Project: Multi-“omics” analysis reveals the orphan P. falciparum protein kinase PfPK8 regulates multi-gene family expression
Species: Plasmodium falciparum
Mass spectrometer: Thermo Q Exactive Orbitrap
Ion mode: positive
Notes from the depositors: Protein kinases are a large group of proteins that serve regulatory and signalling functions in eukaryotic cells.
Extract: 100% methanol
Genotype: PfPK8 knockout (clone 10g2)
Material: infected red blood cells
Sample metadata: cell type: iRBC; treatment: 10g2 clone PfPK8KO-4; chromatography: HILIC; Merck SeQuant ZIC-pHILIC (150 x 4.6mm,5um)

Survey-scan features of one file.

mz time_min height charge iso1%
374.290 3.93 6.0e5 - -
346.258 3.93 5.6e5 - -
871.757 3.93 3.3e5 - -
1204.322 3.94 1.2e6 - -
429.088 3.94 1.1e6 - -
1128.313 3.94 1.0e6 - -
485.288 3.94 8.2e5 - -
797.589 3.96 7.8e5 - -
87.287 3.97 1.1e6 - -
1134.287 3.97 8.2e5 - -
480.155 3.97 4.2e5 - -
556.173 3.97 3.1e5 - -
466.124 3.99 1.2e6 - -
448.100 3.99 8.8e5 - -
986.262 3.99 7.8e5 - -
132.102 3.99 7.7e5 - -
90.066 3.99 7.4e5 - -
89.954 3.99 6.9e5 - -
287.222 3.99 3.6e5 - -
89.842 4.00 1.3e6 - -
87.063 4.00 9.7e5 - -
273.206 4.00 4.7e5 - -
765.525 4.00 4.4e5 - -
85.842 4.00 3.9e5 - -
89.618 4.00 3.4e5 - -
189.640 4.00 3.2e5 - -
804.551 4.02 1.0e6 - -
86.728 4.02 7.6e5 - -
189.892 4.02 3.5e5 - -
90.178 4.02 2.8e5 - -
86.839 4.02 2.7e5 - -
814.624 4.05 1.1e6 - -
760.704 4.05 9.7e5 - -
184.074 4.05 6.0e5 - -
761.406 4.05 5.8e5 3 203
798.599 4.07 1.0e6 - -
822.600 4.07 9.9e5 - -
86.066 4.08 1.1e6 - -
259.190 4.08 1.0e6 - -
87.063 4.08 9.1e5 - -
